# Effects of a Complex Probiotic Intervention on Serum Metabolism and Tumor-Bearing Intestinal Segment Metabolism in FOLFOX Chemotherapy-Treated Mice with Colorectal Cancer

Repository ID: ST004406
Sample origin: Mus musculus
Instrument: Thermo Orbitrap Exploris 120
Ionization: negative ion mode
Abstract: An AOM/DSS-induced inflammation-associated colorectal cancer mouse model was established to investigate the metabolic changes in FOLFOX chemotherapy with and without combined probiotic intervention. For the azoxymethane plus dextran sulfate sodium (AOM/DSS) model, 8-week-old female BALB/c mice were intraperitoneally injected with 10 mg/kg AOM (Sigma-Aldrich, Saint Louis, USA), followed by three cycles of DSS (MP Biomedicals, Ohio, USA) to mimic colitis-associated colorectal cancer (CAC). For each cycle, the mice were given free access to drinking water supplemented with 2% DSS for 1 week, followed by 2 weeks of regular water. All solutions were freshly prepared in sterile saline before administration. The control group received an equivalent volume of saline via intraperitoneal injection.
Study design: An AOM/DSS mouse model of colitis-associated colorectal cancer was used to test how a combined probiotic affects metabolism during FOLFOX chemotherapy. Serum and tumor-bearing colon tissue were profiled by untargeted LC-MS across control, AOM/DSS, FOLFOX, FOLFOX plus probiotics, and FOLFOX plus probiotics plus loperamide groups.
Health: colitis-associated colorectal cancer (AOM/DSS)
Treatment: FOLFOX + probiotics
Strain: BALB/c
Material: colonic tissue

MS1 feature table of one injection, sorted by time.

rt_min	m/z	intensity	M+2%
3.36	173.008	6.4e5	-
3.36	182.031	6.3e5	-
3.36	196.993	5.7e5	-
3.36	147.029	5.0e5	-
3.36	669.475	4.0e5	-
3.36	94.980	3.9e5	-
3.36	141.002	3.6e5	-
3.36	681.958	2.9e5	-
3.36	233.029	2.6e5	-
3.36	728.461	2.1e5	-
3.36	734.438	1.9e5	-
3.36	660.452	1.8e5	-
3.36	468.043	1.6e5	-
3.36	147.946	1.5e5	-
3.36	386.040	1.4e5	-
3.37	191.066	9.3e5	-
3.37	155.020	7.8e5	-
3.37	101.980	5.6e5	-
3.37	165.040	5.6e5	-
3.37	692.936	4.0e5	-
3.37	640.455	3.0e5	-
3.37	116.928	2.9e5	-
3.37	745.917	2.8e5	-
3.37	512.984	2.7e5	-
3.37	158.043	2.0e5	-
3.37	135.029	1.3e5	-
3.37	927.966	1.2e5	-
3.38	131.046	7.6e5	-
3.38	131.034	7.1e5	-
3.38	557.951	6.5e5	-
3.38	786.919	5.8e5	-
3.38	504.969	5.4e5	-
3.38	651.934	4.7e5	-
3.38	659.948	4.6e5	-
3.38	546.472	3.5e5	-
3.38	663.915	3.3e5	-
3.38	599.454	2.7e5	-
3.38	112.985	2.5e5	-
3.38	892.884	1.7e5	-
3.38	798.900	1.4e5	-
3.38	777.898	1.2e5	-
3.38	701.455	1.2e5	-
3.39	220.118	1.1e6	-
3.39	704.916	6.1e5	-
3.39	622.914	5.8e5	-
3.39	618.949	5.0e5	-
3.39	146.082	2.7e5	-
3.39	757.899	1.9e5	-
3.39	100.985	1.7e5	-
3.39	746.911	1.6e5	-
3.39	764.935	1.3e5	-
3.39	816.933	1.2e5	-
3.39	463.967	1.1e5	-
3.41	598.952	1.4e6	-
3.41	524.965	5.1e5	-
3.41	720.949	4.1e5	-
3.41	712.932	2.2e5	-
3.41	826.912	2.1e5	-
3.41	558.452	1.9e5	-
3.41	537.447	1.2e5	-
3.42	577.946	4.9e5	-
3.42	589.928	3.9e5	-
3.42	142.995	3.5e5	-
3.42	630.930	3.5e5	-
3.42	483.964	2.9e5	-
3.42	566.468	2.1e5	-
3.42	810.881	2.1e5	-
3.42	475.948	2.0e5	-
3.42	652.436	1.8e5	-
3.42	642.910	1.6e5	-
3.42	570.433	1.4e5	-
3.42	601.907	1.3e5	-
3.42	140.998	1.3e5	-
3.42	270.941	1.2e5	-
3.42	693.929	1.1e5	-
3.43	121.029	7.8e5	-
3.43	312.001	7.0e5	-
3.43	434.947	5.2e5	-
3.43	528.930	3.7e5	-
3.43	675.896	1.9e5	-
3.43	728.877	1.9e5	-
3.43	744.909	1.8e5	-
3.43	507.925	1.7e5	-
3.43	683.911	1.5e5	-
3.43	769.880	1.4e5	-
3.43	664.416	1.2e5	-
3.43	705.916	1.1e5	-
3.44	368.975	1.1e6	-
3.44	516.950	1.0e6	-
3.44	286.972	6.6e5	-
3.44	638.945	5.5e5	-
3.44	610.933	5.1e5	-
3.44	569.931	5.0e5	-
3.44	227.066	5.0e5	-
3.44	536.946	4.0e5	-
3.44	352.944	3.2e5	-
3.44	556.942	2.7e5	-
3.44	540.911	2.6e5	-
3.44	249.996	2.6e5	-
3.44	581.912	2.5e5	-
